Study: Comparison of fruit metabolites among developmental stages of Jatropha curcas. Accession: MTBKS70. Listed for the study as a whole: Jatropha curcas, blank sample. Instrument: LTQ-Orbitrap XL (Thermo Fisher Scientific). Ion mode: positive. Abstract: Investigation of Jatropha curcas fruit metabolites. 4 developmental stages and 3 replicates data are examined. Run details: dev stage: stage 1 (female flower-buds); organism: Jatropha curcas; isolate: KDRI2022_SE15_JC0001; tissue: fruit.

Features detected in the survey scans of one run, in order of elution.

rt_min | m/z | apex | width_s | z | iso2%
7.02 | 222.061 | 7.6e5 | 7 | 1 | -
7.02 | 117.055 | 5.0e5 | 8 | - | -
7.02 | 101.060 | 5.0e5 | 13 | - | -
7.02 | 219.026 | 4.8e5 | 7 | - | -
7.02 | 325.071 | 3.9e5 | 7 | - | -
7.02 | 1078.367 | 3.6e5 | 8 | 1 | -
7.02 | 624.234 | 3.5e5 | 12 | 1 | -
7.02 | 151.060 | 3.0e5 | 7 | - | -
7.02 | 133.050 | 2.9e5 | 10 | - | -
7.02 | 278.087 | 2.3e5 | 7 | - | -
7.02 | 355.081 | 2.2e5 | 7 | - | -
7.02 | 336.140 | 1.3e5 | 7 | - | -
7.02 | 395.166 | 1.2e5 | 8 | - | -
7.02 | 203.053 | 1.1e5 | 7 | - | -
7.02 | 365.084 | 1.1e5 | 10 | - | -
7.02 | 221.023 | 9.7e4 | 8 | - | -
7.02 | 372.150 | 9.3e4 | 8 | - | -
7.02 | 166.035 | 8.9e4 | 37 | - | -
7.02 | 306.129 | 8.2e4 | 17 | - | -
7.05 | 330.139 | 7.4e5 | 10 | 1 | -
7.05 | 188.067 | 5.4e5 | 7 | - | -
7.05 | 777.206 | 4.5e5 | 7 | 1 | -
7.05 | 295.102 | 3.5e5 | 10 | - | -
7.05 | 162.076 | 2.8e5 | 10 | - | -
7.05 | 351.069 | 2.7e5 | 8 | - | -
7.05 | 543.132 | 2.2e5 | 7 | - | -
7.05 | 522.203 | 2.1e5 | 8 | - | -
7.05 | 338.108 | 2.1e5 | 7 | - | -
7.05 | 589.197 | 1.6e5 | 10 | - | -
7.05 | 404.140 | 9.0e4 | 8 | - | -
7.05 | 236.149 | 8.5e4 | 7 | - | -
7.07 | 230.990 | 6.6e5 | 8 | - | -
7.07 | 321.081 | 5.3e5 | 8 | - | -
7.07 | 118.050 | 5.1e5 | 7 | - | -
7.07 | 315.128 | 4.8e5 | 8 | - | -
7.07 | 464.197 | 4.2e5 | 7 | - | -
7.07 | 492.192 | 3.8e5 | 8 | - | -
7.07 | 191.055 | 3.5e5 | 8 | - | -
7.07 | 299.134 | 3.2e5 | 10 | - | -
7.07 | 325.113 | 3.1e5 | 11 | 1 | -
7.07 | 325.043 | 2.8e5 | 7 | - | -
7.07 | 485.127 | 2.8e5 | 7 | - | -
7.07 | 739.250 | 2.6e5 | 10 | - | -
7.07 | 348.140 | 2.4e5 | 8 | - | -
7.07 | 145.061 | 2.3e5 | 10 | - | -
7.07 | 124.039 | 2.3e5 | 8 | - | -
7.07 | 513.121 | 2.0e5 | 7 | - | -
7.07 | 130.602 | 1.6e5 | 10 | - | -
7.07 | 721.240 | 1.5e5 | 7 | - | -
7.07 | 343.123 | 1.4e5 | 10 | - | -
7.07 | 337.089 | 1.4e5 | 11 | - | -
7.07 | 361.074 | 1.4e5 | 6 | - | -
7.07 | 100.039 | 1.3e5 | 6 | - | -
7.07 | 303.071 | 1.2e5 | 8 | - | -
7.07 | 313.113 | 1.1e5 | 8 | - | -
7.07 | 477.181 | 8.7e4 | 7 | - | -
7.10 | 447.171 | 7.8e5 | 6 | 1 | -
7.10 | 310.150 | 7.3e5 | 5 | - | -
7.10 | 475.166 | 7.0e5 | 6 | 1 | -
7.10 | 178.107 | 6.8e5 | 6 | - | -
7.10 | 725.235 | 5.5e5 | 6 | 1 | -
7.10 | 153.076 | 4.7e5 | 8 | - | -
7.10 | 381.139 | 4.4e5 | 8 | - | -
7.10 | 607.208 | 4.4e5 | 10 | 1 | -
7.10 | 263.124 | 3.9e5 | 6 | - | -
7.10 | 217.118 | 3.6e5 | 8 | - | -
7.10 | 339.092 | 3.4e5 | 8 | - | -
7.10 | 365.155 | 3.1e5 | 10 | - | -
7.10 | 368.155 | 3.0e5 | 8 | - | -
7.10 | 277.103 | 2.8e5 | 6 | - | -
7.10 | 285.118 | 2.7e5 | 6 | - | -
7.10 | 187.108 | 2.6e5 | 6 | - | -
7.10 | 316.160 | 2.5e5 | 10 | - | -
7.10 | 150.077 | 2.3e5 | 8 | - | -
7.10 | 200.139 | 2.0e5 | 6 | - | -
7.10 | 222.097 | 1.9e5 | 8 | - | -
7.10 | 662.214 | 1.8e5 | 8 | - | -
7.10 | 344.155 | 1.8e5 | 13 | - | -
7.10 | 742.261 | 1.8e5 | 6 | - | -
7.10 | 459.208 | 1.7e5 | 5 | - | -
7.10 | 149.081 | 1.7e5 | 6 | - | -
7.10 | 245.113 | 1.6e5 | 5 | - | -
7.10 | 219.098 | 1.6e5 | 10 | - | -
7.10 | 276.119 | 1.5e5 | 10 | - | -
7.10 | 275.070 | 1.4e5 | 10 | - | -
7.10 | 178.053 | 1.3e5 | 6 | - | -
7.10 | 326.108 | 1.3e5 | 11 | - | -
7.10 | 323.097 | 1.3e5 | 10 | - | -
7.10 | 391.146 | 1.1e5 | 5 | - | -
7.10 | 740.244 | 1.0e5 | 6 | - | -
7.10 | 233.042 | 9.5e4 | 11 | - | -
7.10 | 319.161 | 8.3e4 | 13 | - | -
7.13 | 173.056 | 8.0e5 | 6 | - | -
7.13 | 291.130 | 6.1e5 | 6 | - | -
7.13 | 203.103 | 6.0e5 | 8 | - | -
7.13 | 457.193 | 5.2e5 | 6 | - | -
7.13 | 233.113 | 4.7e5 | 9 | - | -
7.13 | 204.123 | 4.0e5 | 6 | - | -
7.13 | 173.092 | 3.9e5 | 5 | - | -
7.13 | 301.145 | 3.8e5 | 6 | - | -
7.13 | 170.056 | 3.5e5 | 5 | - | -
7.13 | 189.051 | 3.4e5 | 5 | - | -
7.13 | 340.124 | 3.3e5 | 9 | - | -
7.13 | 321.058 | 3.1e5 | 6 | - | -
7.13 | 216.050 | 2.4e5 | 6 | - | -
7.13 | 230.113 | 2.3e5 | 5 | - | -
7.13 | 189.123 | 2.3e5 | 8 | - | -
7.13 | 142.086 | 2.3e5 | 8 | - | -
7.13 | 165.076 | 2.1e5 | 6 | - | -
7.13 | 290.135 | 2.1e5 | 10 | - | -
7.13 | 283.102 | 2.0e5 | 6 | - | -
7.13 | 286.150 | 1.7e5 | 8 | - | -
7.13 | 269.123 | 1.7e5 | 6 | - | -
7.13 | 144.605 | 1.5e5 | 5 | - | -
7.13 | 334.124 | 1.1e5 | 10 | - | -
7.13 | 364.135 | 1.1e5 | 6 | - | -
7.13 | 161.044 | 1.1e5 | 14 | - | -
7.13 | 175.060 | 1.0e5 | 6 | - | -
7.13 | 177.076 | 9.1e4 | 9 | - | -
7.13 | 107.070 | 9.1e4 | 9 | - | -
7.13 | 103.039 | 9.1e4 | 9 | - | -
7.13 | 262.140 | 8.7e4 | 6 | - | -
7.13 | 354.139 | 8.4e4 | 10 | - | -
7.13 | 234.061 | 8.3e4 | 6 | - | -
7.13 | 172.097 | 8.2e4 | 8 | - | -
7.15 | 476.126 | 8.2e5 | 6 | 2 | -
7.15 | 148.060 | 5.3e5 | 11 | - | -
7.15 | 130.050 | 4.7e5 | 21 | - | -
7.15 | 220.118 | 4.7e5 | 10 | - | -
7.15 | 646.257 | 3.6e5 | 6 | - | -
7.15 | 310.666 | 3.5e5 | 6 | - | -
7.15 | 112.087 | 3.4e5 | 6 | - | -
7.15 | 192.123 | 2.9e5 | 10 | - | -
7.15 | 676.205 | 1.9e5 | 6 | 2 | -
7.15 | 346.124 | 1.7e5 | 8 | - | -
7.15 | 135.029 | 1.6e5 | 11 | - | -
7.15 | 589.235 | 1.5e5 | 6 | - | -
7.15 | 239.112 | 1.4e5 | 8 | - | -
7.15 | 360.140 | 1.2e5 | 5 | - | -
7.15 | 760.299 | 9.7e4 | 10 | - | -
7.18 | 118.088 | 5.7e5 | 8 | - | -
7.18 | 162.112 | 3.9e5 | 13 | - | -
7.18 | 118.088 | 3.2e5 | 8 | - | -
7.18 | 456.171 | 2.9e5 | 8 | 1 | -
7.18 | 188.092 | 2.3e5 | 13 | - | -
7.18 | 278.572 | 2.1e5 | 8 | - | -
7.18 | 400.181 | 1.8e5 | 6 | - | -
7.18 | 244.129 | 1.5e5 | 16 | - | -
7.18 | 118.090 | 1.4e5 | 8 | - | -
7.18 | 206.139 | 1.4e5 | 11 | - | -
7.18 | 256.139 | 1.3e5 | 14 | - | -
7.18 | 119.083 | 1.1e5 | 6 | - | -
7.18 | 356.191 | 1.0e5 | 6 | - | -
7.18 | 262.092 | 1.0e5 | 10 | - | -
7.18 | 468.128 | 8.6e4 | 6 | - | -
7.21 | 118.084 | 5.0e5 | 8 | - | -
7.21 | 342.139 | 4.2e5 | 10 | - | -
7.21 | 118.090 | 1.8e5 | 6 | - | -
7.21 | 118.083 | 1.6e5 | 5 | - | -
7.21 | 298.150 | 1.1e5 | 6 | - | -
7.21 | 243.061 | 9.6e4 | 8 | - | -
7.21 | 277.068 | 9.1e4 | 8 | - | -
7.23 | 287.196 | 4.4e5 | 8 | 1 | -
7.23 | 168.065 | 3.1e5 | 10 | - | -
7.23 | 356.155 | 1.1e5 | 8 | - | -
7.23 | 156.077 | 1.0e5 | 10 | - | -
7.26 | 144.104 | 2.5e5 | 10 | - | -
7.26 | 162.040 | 2.5e5 | 10 | - | -
7.26 | 144.100 | 2.2e5 | 5 | - | -
7.26 | 350.181 | 2.1e5 | 15 | - | -
7.26 | 1139.651 | 1.1e5 | 87 | - | -
7.26 | 386.073 | 1.1e5 | 15 | - | -
7.26 | 250.016 | 8.5e4 | 35 | - | -
7.29 | 332.134 | 7.4e5 | 11 | 1 | -
7.29 | 263.087 | 3.5e5 | 11 | - | -
7.29 | 248.982 | 3.2e5 | 53 | - | -
7.29 | 291.020 | 2.7e5 | 18 | 1 | -
7.29 | 307.095 | 1.5e5 | 11 | - | -
7.31 | 231.097 | 4.2e5 | 10 | 1 | -
7.31 | 172.985 | 1.1e5 | 49 | - | -
7.31 | 309.039 | 9.1e4 | 62 | - | -
7.37 | 187.108 | 2.6e5 | 15 | - | -
7.40 | 189.123 | 3.0e5 | 12 | - | -
7.43 | 247.129 | 4.0e5 | 16 | 1 | -
7.43 | 172.060 | 3.3e5 | 16 | 1 | -
7.43 | 139.050 | 3.0e5 | 12 | - | -
7.43 | 190.071 | 1.2e5 | 16 | - | -
7.46 | 365.029 | 1.0e5 | 35 | - | -
7.49 | 270.118 | 1.2e5 | 41 | - | -
7.52 | 305.008 | 1.8e5 | 20 | - | -
7.52 | 339.050 | 1.7e5 | 54 | 1 | -
7.52 | 146.053 | 1.3e5 | 74 | - | -
7.55 | 314.144 | 1.0e5 | 36 | - | -
7.64 | 222.097 | 1.7e5 | 31 | - | -
7.70 | 473.071 | 1.5e5 | 46 | 1 | -
7.73 | 593.271 | 9.9e4 | 47 | - | -
7.76 | 128.018 | 8.4e4 | 42 | - | -
7.79 | 322.969 | 1.2e5 | 50 | - | -
7.79 | 146.013 | 9.3e4 | 29 | - | -
7.82 | 229.974 | 1.5e5 | 56 | - | -
